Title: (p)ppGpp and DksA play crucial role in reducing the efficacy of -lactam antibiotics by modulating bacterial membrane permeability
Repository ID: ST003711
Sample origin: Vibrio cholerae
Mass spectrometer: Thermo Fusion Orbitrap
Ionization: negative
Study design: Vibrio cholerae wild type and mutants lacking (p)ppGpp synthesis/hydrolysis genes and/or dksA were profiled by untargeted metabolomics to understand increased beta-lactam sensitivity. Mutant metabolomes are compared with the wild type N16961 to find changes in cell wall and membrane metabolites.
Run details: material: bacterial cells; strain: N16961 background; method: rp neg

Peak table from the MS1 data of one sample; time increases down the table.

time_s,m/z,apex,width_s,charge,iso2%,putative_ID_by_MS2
69,117.928,5.5e4,25,-,-,
69,288.084,5.3e4,9,1,-,
69,243.062,4.1e4,12,-,-,
70,346.056,1.3e6,18,1,1,
70,362.051,4.2e5,11,1,2,
70,414.044,7.7e4,18,1,-,C11H14N5NaO9P-
72,150.042,7.3e5,9,1,-,C5H4N5O-
72,267.072,9.2e4,11,1,11,C9H15O9-
72,247.094,7.6e4,16,1,-,C9H15N2O6-
72,218.030,6.8e4,7,-,-,
72,115.921,3.8e4,124,-,-,
72,215.067,3.5e4,14,-,-,
74,111.020,1.4e6,9,1,1,
74,129.976,4.8e4,18,-,-,
76,89.024,7.5e5,9,1,-,
76,174.041,1.1e5,14,-,-,
76,157.012,1.1e5,9,-,-,
76,233.947,5.3e4,9,-,-,
76,213.889,4.6e4,7,-,-,
78,306.077,4.9e5,12,1,5,
78,328.059,5.4e4,12,-,-,
79,678.096,8.8e4,18,1,-,C20H30N3O19P2-
79,129.976,6.0e4,11,-,-,
85,122.025,1.2e6,9,1,-,C6H4NO2-
85,147.030,5.2e5,9,1,-,
85,190.012,2.3e5,9,-,-,C7H5NNaO4-
85,207.002,1.3e5,9,1,-,
85,342.878,6.9e4,7,-,-,
85,312.953,6.0e4,7,-,-,
85,282.866,4.9e4,9,-,-,
85,267.039,4.8e4,7,-,-,
85,292.895,4.4e4,9,-,-,
85,284.863,4.3e4,9,-,-,
85,344.875,4.3e4,7,-,-,
85,179.983,3.7e4,9,-,-,
86,129.019,1.1e5,12,1,-,
86,233.931,3.5e4,177,-,-,
92,129.976,7.5e4,7,-,-,
93,93.008,4.8e4,11,-,-,
93,146.923,4.4e4,58,-,-,
93,132.868,4.1e4,44,-,-,
95,191.020,6.7e5,14,1,2,Citric acid; C6H8O7 [M-H]-
95,289.937,8.3e4,16,1,-,
95,243.899,7.8e4,14,-,-,
95,111.009,4.2e4,14,-,-,
95,82.972,3.5e4,23,-,-,
97,267.072,7.5e4,11,1,-,C9H15O9-
99,101.024,9.5e4,34,1,-,
104,135.031,2.8e6,9,1,-,C5H3N4O-
104,203.019,1.4e5,9,1,-,C6H4N4NaO3-
104,271.006,6.9e4,9,1,-,
104,220.009,3.6e4,9,-,-,
104,347.941,3.5e4,11,-,-,
106,128.035,2.8e5,12,1,-,
108,285.909,5.9e4,170,-,-,
115,115.004,1.2e6,11,1,1,C4H3O4-
115,182.991,1.3e5,11,1,-,
115,71.014,9.4e4,11,-,-,
115,199.981,6.3e4,11,-,-,
115,305.932,4.2e4,11,-,-,
118,102.957,3.4e4,14,-,-,
120,239.903,7.0e4,173,-,-,
120,243.899,4.9e4,35,-,-,
122,235.926,5.3e5,175,-,-,
122,330.061,7.0e4,16,1,-,Deoxyadenosine monophosphate; C10H14N5O6P [M-H]-
124,207.931,2.5e5,175,1,-,
124,246.017,2.1e5,9,1,-,C8H9NO6P-
124,129.976,8.6e4,34,-,-,
124,96.969,7.8e4,64,-,-,
124,192.929,4.7e4,94,-,-,
124,252.916,4.2e4,173,-,-,
124,132.868,3.9e4,19,-,-,
125,145.931,1.6e5,177,-,-,
125,303.914,3.5e4,173,-,-,
131,117.019,2.3e6,9,1,1,
131,73.029,1.9e5,9,-,-,
131,187.861,1.0e5,127,-,-,
131,201.997,9.6e4,9,-,-,
131,261.942,9.3e4,9,-,-,
131,197.808,6.9e4,32,-,-,
131,99.009,5.8e4,11,-,-,
131,257.028,5.7e4,9,-,-,
131,214.880,5.6e4,37,-,-,
131,279.858,5.4e4,7,-,-,
131,277.861,5.2e4,9,-,-,
131,195.811,5.1e4,16,-,-,
131,162.839,5.0e4,16,-,-,
131,241.884,4.9e4,9,-,-,
131,174.978,3.6e4,9,-,-,
132,185.007,1.2e5,9,1,-,
132,206.989,5.5e4,9,-,-,
132,204.034,3.9e4,12,-,-,
136,117.928,3.9e4,7,1,-,
138,207.837,5.6e4,14,-,-,
139,132.868,3.7e4,73,-,-,
141,178.978,1.3e5,177,-,-,
141,206.973,9.5e4,175,-,-,
147,248.054,4.7e4,12,-,-,C10H11NNaO5-
147,82.972,3.7e4,32,-,-,
148,243.062,1.5e6,12,1,1,
148,289.068,1.3e6,12,1,1,
150,306.058,8.5e5,12,1,2,
150,279.039,3.6e5,12,1,33,
150,311.050,1.3e5,14,1,-,
150,387.985,7.5e4,14,1,-,
150,379.037,4.5e4,12,1,-,
155,102.957,4.4e4,9,-,-,
159,127.040,4.4e4,18,-,-,
166,75.009,2.6e5,177,-,-,
170,321.049,3.7e4,16,1,-,C10H14N2O8P-
177,257.078,1.3e5,16,1,-,
178,133.050,1.4e5,9,1,-,C5H9O4-
184,611.145,1.4e5,25,1,8,
185,96.969,5.2e4,25,-,-,
189,93.008,5.0e4,85,-,-,
191,117.928,3.6e4,37,1,-,
193,119.947,3.7e4,161,-,-,
194,102.957,4.9e4,42,-,-,
198,207.837,6.0e4,78,-,-,
198,205.840,5.9e4,44,-,-,
200,197.808,4.2e4,65,-,-,
200,221.843,3.5e4,184,-,-,
203,158.978,5.2e4,165,-,-,
203,82.972,3.8e4,83,-,-,
205,145.051,8.3e4,9,-,-,
207,102.957,4.7e4,14,-,-,
210,265.851,4.6e4,172,-,-,
212,219.845,5.2e4,184,-,-,
214,282.085,4.2e5,9,1,-,
214,350.072,5.3e4,9,-,-,C11H13N5NaO7-
214,345.080,4.4e4,7,-,-,
216,190.928,1.2e5,180,-,-,
216,80.975,8.5e4,225,-,-,
216,273.073,4.7e4,9,-,-,C10H13N2O7-
217,129.976,1.2e5,104,-,-,
219,119.947,4.0e4,16,-,-,
221,678.096,3.9e4,34,1,-,
223,378.098,2.6e5,7,1,-,
223,146.938,7.4e4,161,-,-,
223,102.957,4.8e4,11,-,-,
224,160.842,8.3e4,19,-,-,
224,162.839,7.9e4,60,-,-,
224,189.858,7.3e4,124,-,-,
224,213.038,4.5e4,7,-,-,
226,145.050,4.0e5,7,1,-,C6H9O4-
226,524.627,2.0e5,14,2,-,
226,115.040,5.8e4,11,-,-,
226,259.130,3.8e4,7,-,-,
230,102.957,5.3e4,7,-,-,
230,158.978,5.2e4,9,-,-,
230,248.961,4.3e4,81,-,-,
230,242.944,3.5e4,99,-,-,
231,312.095,2.0e6,7,1,-,
231,329.085,5.5e5,7,-,-,
231,302.066,3.5e5,7,-,-,
231,134.047,1.5e5,7,-,-,
233,245.114,1.8e5,7,-,-,Val-Glu; C10H18N2O5 [M-H]-
233,147.066,1.7e5,7,-,-,
233,352.051,1.1e5,7,-,-,
233,403.048,8.9e4,9,-,-,
235,267.074,1.3e7,7,1,1,
235,550.165,8.8e5,5,-,-,
235,330.069,7.7e5,7,1,-,C10H12N5O8-
235,335.061,7.0e5,7,1,-,
235,303.050,3.1e5,7,-,-,
235,596.171,2.6e5,5,-,-,
235,268.071,1.6e5,7,-,-,
235,411.996,1.2e5,7,-,-,
235,305.047,9.5e4,7,-,-,
235,325.032,7.0e4,9,-,-,
235,135.031,4.8e4,7,-,-,
237,282.085,6.9e6,7,1,1,
237,328.090,5.4e5,7,-,-,C11H14N5O7-
237,350.072,4.3e5,7,1,-,
237,345.080,3.3e5,7,-,-,
237,318.061,2.4e5,7,-,-,
237,572.147,1.5e5,7,1,-,
237,283.082,1.0e5,7,-,-,
237,320.058,7.2e4,7,-,-,
237,427.007,6.5e4,7,-,-,
239,418.059,6.1e4,7,-,-,
239,367.062,5.3e4,9,-,-,
239,340.043,3.8e4,9,-,-,
242,438.584,1.1e6,18,2,-,
242,878.176,7.5e4,18,1,10,
242,603.661,5.1e4,19,2,-,
242,219.845,4.4e4,133,-,-,
244,373.100,1.4e5,7,-,-,
244,145.931,9.9e4,140,1,-,
244,256.955,5.6e4,315,-,-,
244,215.869,3.8e4,90,-,-,
246,117.019,3.7e4,85,-,-,
246,221.843,3.4e4,87,-,-,
247,266.090,1.9e5,7,-,-,C10H12N5O4-
247,319.066,3.8e4,16,-,-,
249,303.084,7.6e4,5,-,-,
249,374.087,3.8e4,9,-,-,
249,115.921,3.7e4,69,-,-,
251,127.040,7.9e4,7,-,-,
251,158.978,6.4e4,12,-,-,
253,285.909,3.9e4,133,-,-,
253,265.851,3.9e4,144,-,-,
253,132.868,3.6e4,32,-,-,
255,588.656,2.4e5,9,2,-,
256,244.083,4.8e4,7,-,-,C10H14NO6-
258,283.069,5.5e5,5,-,-,
258,257.819,6.6e4,65,-,-,
258,255.822,6.6e4,67,-,-,
258,351.056,5.7e4,5,-,-,
258,214.880,3.6e4,62,-,-,
260,595.664,2.9e6,9,2,-,
260,606.655,2.5e5,7,2,-,
260,261.055,2.3e5,7,1,-,C9H13N2O5S-
260,622.119,2.1e5,9,2,-,
260,187.861,1.1e5,89,-,-,
260,189.858,6.8e4,90,-,-,
260,617.646,6.1e4,9,2,-,
260,283.037,3.6e4,7,-,-,
263,274.093,3.3e6,7,1,-,C11H16NO7-
263,342.081,2.4e5,7,-,-,C12H17NNaO9-
263,337.089,2.2e5,7,-,-,
263,735.306,5.7e4,5,-,-,
263,410.068,4.8e4,5,-,-,
267,96.969,4.7e4,207,-,-,
267,115.921,4.3e4,25,-,-,
269,303.084,1.3e5,5,-,-,
269,96.960,5.6e4,23,-,-,
269,102.957,5.6e4,41,-,-,
269,165.032,5.2e4,7,-,-,C5H10O4P-
272,477.173,1.1e5,7,-,-,
274,806.343,3.3e5,7,1,-,
274,287.089,7.8e4,7,-,-,C11H15N2O7-
274,382.551,6.7e4,12,2,-,
274,828.325,6.2e4,7,-,-,
274,131.035,4.6e4,9,-,-,
276,296.100,4.4e4,7,-,-,
278,119.947,5.4e4,46,-,-,
279,217.119,3.7e4,7,-,-,
281,523.168,1.1e5,7,1,-,C22H27N4O11-
281,206.973,8.5e4,81,-,-,
283,646.258,9.3e4,7,-,-,
286,259.130,8.8e4,9,1,-,
286,93.008,5.0e4,103,-,-,
286,258.146,4.2e4,7,-,-,
290,686.142,1.1e5,7,-,-,C21H34N7O13P2S-
290,102.957,6.5e4,16,-,-,
290,119.947,5.6e4,21,-,-,
290,115.921,4.4e4,18,-,-,
293,357.089,1.1e5,5,-,-,
295,218.103,1.8e5,5,-,-,pantothenic acid; C9H17NO5 [M-H]-
295,96.960,4.9e4,18,-,-,
295,325.079,4.2e4,5,-,-,
297,185.045,3.9e5,7,-,-,C8H9O5-
297,141.056,2.6e5,7,-,-,
297,97.066,1.9e5,5,-,-,
297,207.027,1.1e5,5,-,-,
297,231.135,8.9e4,7,-,-,
297,160.842,8.3e4,140,-,-,
297,162.839,7.7e4,135,-,-,
301,259.130,4.2e4,7,-,-,
304,115.921,4.3e4,14,-,-,
308,324.095,1.2e6,5,1,-,C12H14N5O6-
308,392.083,1.4e5,5,-,-,C13H15N5NaO8-
308,387.091,7.3e4,5,-,-,
308,360.072,5.8e4,5,-,-,C12H15ClN5O6-
308,370.101,5.2e4,5,-,-,C13H16N5O8-
308,111.020,4.7e4,143,-,-,
308,176.039,3.5e4,7,-,-,
309,717.295,2.3e5,5,1,9,
311,309.084,5.4e5,5,-,-,C12H13N4O6-
311,149.028,1.5e5,7,-,-,
311,377.072,5.3e4,5,-,-,C13H14N4NaO8-
311,227.140,3.8e4,7,-,-,
313,119.947,5.8e4,11,-,-,
316,728.229,1.7e5,9,-,-,C30H34N9O13-
316,117.056,3.8e4,9,-,-,
320,206.973,7.5e4,106,-,-,
320,145.051,5.9e4,11,-,-,
322,102.957,6.6e4,35,-,-,
325,271.070,3.8e4,5,-,-,
327,111.020,4.4e4,36,-,-,
329,221.947,7.3e4,273,-,-,
331,181.051,1.1e5,5,-,-,
332,726.213,1.4e5,7,1,-,
332,96.960,3.7e4,13,-,-,
334,547.064,1.1e5,7,2,-,
336,227.020,6.2e4,5,-,-,
338,128.017,8.9e4,9,1,-,
340,229.029,7.7e4,9,1,-,
349,146.939,6.2e4,64,-,-,
350,229.156,1.0e5,7,1,-,C11H21N2O3-
352,340.126,1.2e5,7,-,-,
352,357.117,4.1e4,7,-,-,
352,101.024,3.6e4,20,-,-,
363,183.066,8.3e4,19,1,-,C9H11O4-
364,784.150,1.4e5,7,-,-,
368,344.183,1.0e5,7,1,-,C15H26N3O6-
368,119.947,7.1e4,53,-,-,
368,101.024,3.8e4,28,-,-,
370,129.056,7.6e4,7,-,-,
379,111.020,4.8e4,67,-,-,
380,122.025,6.7e4,184,-,-,
380,191.946,4.6e4,124,-,-,
389,117.019,3.6e4,181,-,-,
391,145.931,5.5e4,103,-,-,
396,455.098,3.8e5,7,-,-,flavin mononucleotide; C17H21N4O9P [M-H]-
403,243.172,1.2e5,9,1,-,
414,146.939,5.9e4,30,-,-,
416,101.024,3.6e4,144,-,-,
428,421.137,8.5e4,7,-,-,C18H21N4O8-
428,93.008,6.0e4,323,-,-,
428,146.939,5.8e4,121,-,-,
428,375.131,4.2e4,5,-,-,
434,358.199,1.2e5,7,1,-,C16H28N3O6-
435,111.020,4.6e4,37,-,-,
444,80.975,8.7e4,74,-,-,
453,165.056,8.1e4,7,-,-,
453,130.944,4.6e4,106,-,-,
464,111.020,4.5e4,157,-,-,
465,182.989,3.7e4,60,-,-,C3HF6O2-
467,173.082,1.5e5,7,-,-,Suberic acid; C8H14O4 [M-H]-
469,146.966,1.4e6,310,-,-,
469,180.989,6.3e4,32,-,-,
471,244.986,9.8e4,37,1,-,
474,174.956,3.2e5,335,-,-,
474,171.066,7.8e4,9,-,-,
487,291.007,1.1e5,60,1,-,
488,343.140,2.9e5,7,1,-,C16H23O8-
488,192.989,4.7e4,51,-,-,
488,261.135,3.5e4,9,-,-,
490,137.024,2.0e5,7,-,-,C7H5O3-
490,222.002,6.6e4,7,-,-,
490,212.996,5.5e4,32,-,-,
494,191.946,5.2e4,165,-,-,
494,231.006,5.1e4,21,-,-,
494,218.986,4.2e4,18,-,-,
499,305.023,3.4e4,78,-,-,
501,187.098,5.5e5,7,1,-,C9H15O4-
501,209.080,7.6e4,5,-,-,
501,241.011,6.5e4,37,-,-,
501,262.976,5.6e4,12,-,-,
503,247.001,1.4e5,20,1,-,
503,228.991,1.0e5,18,-,-,
503,206.989,3.7e4,16,-,-,
504,276.992,1.5e5,48,1,-,C6H4F6NaO4-
504,245.002,6.6e4,27,-,-,
504,145.087,3.7e4,9,-,-,
504,224.996,3.7e4,39,-,-,
504,304.987,3.5e4,44,-,-,
508,337.029,3.9e4,59,-,-,
510,242.944,9.7e4,263,-,-,
513,323.014,8.4e4,62,-,-,
515,308.998,2.3e5,36,1,-,C7H5F7NaO4-
515,119.947,9.6e4,176,-,-,
515,279.007,8.4e4,18,-,-,
515,333.938,5.2e4,154,-,-,
515,306.982,3.6e4,25,-,-,
517,310.931,5.6e4,188,-,-,
517,351.009,4.1e4,52,-,-,
519,294.982,2.2e5,9,1,-,
519,230.986,6.9e4,16,-,-,
519,223.000,4.0e4,48,-,-,
520,226.966,4.8e4,176,-,-,
520,273.017,4.8e4,91,-,-,
520,232.985,4.6e4,12,-,-,
520,336.993,4.2e4,60,-,-,
522,262.992,1.0e5,11,-,-,
522,368.999,6.0e4,48,-,-,
522,121.944,3.5e4,216,-,-,
524,264.992,4.7e5,11,1,3,
524,355.020,9.1e4,55,1,-,
524,401.006,4.1e4,55,-,-,
526,296.998,1.7e5,11,-,-,
526,341.004,1.6e5,48,1,-,
526,201.113,9.9e4,7,-,-,
526,310.997,7.5e4,14,-,-,
526,238.995,5.9e4,20,-,-,
528,248.997,6.0e4,14,-,-,
528,240.991,4.2e4,46,-,-,
528,327.987,3.7e4,14,-,-,
529,373.010,1.5e5,48,1,-,
529,246.981,1.3e5,12,-,-,
529,354.984,3.5e4,44,-,-,
529,401.926,3.4e4,128,-,-,
531,358.995,1.6e5,36,1,-,
531,387.026,6.0e4,48,-,-,
531,378.919,5.4e4,147,-,-,
531,265.951,4.7e4,192,-,-,
531,312.973,4.1e4,11,-,-,
531,197.963,3.7e4,213,-,-,
533,129.976,2.4e5,298,-,-,
533,180.973,9.8e4,328,-,-,
533,268.986,3.8e4,25,-,-,
533,294.954,3.7e4,123,-,-,
535,326.989,1.7e5,37,1,-,
535,102.957,1.1e5,254,-,-,
535,384.936,6.6e4,124,-,-,
536,281.003,4.7e4,20,-,-,
536,329.004,4.3e4,34,-,-,
538,316.948,1.3e5,140,-,-,
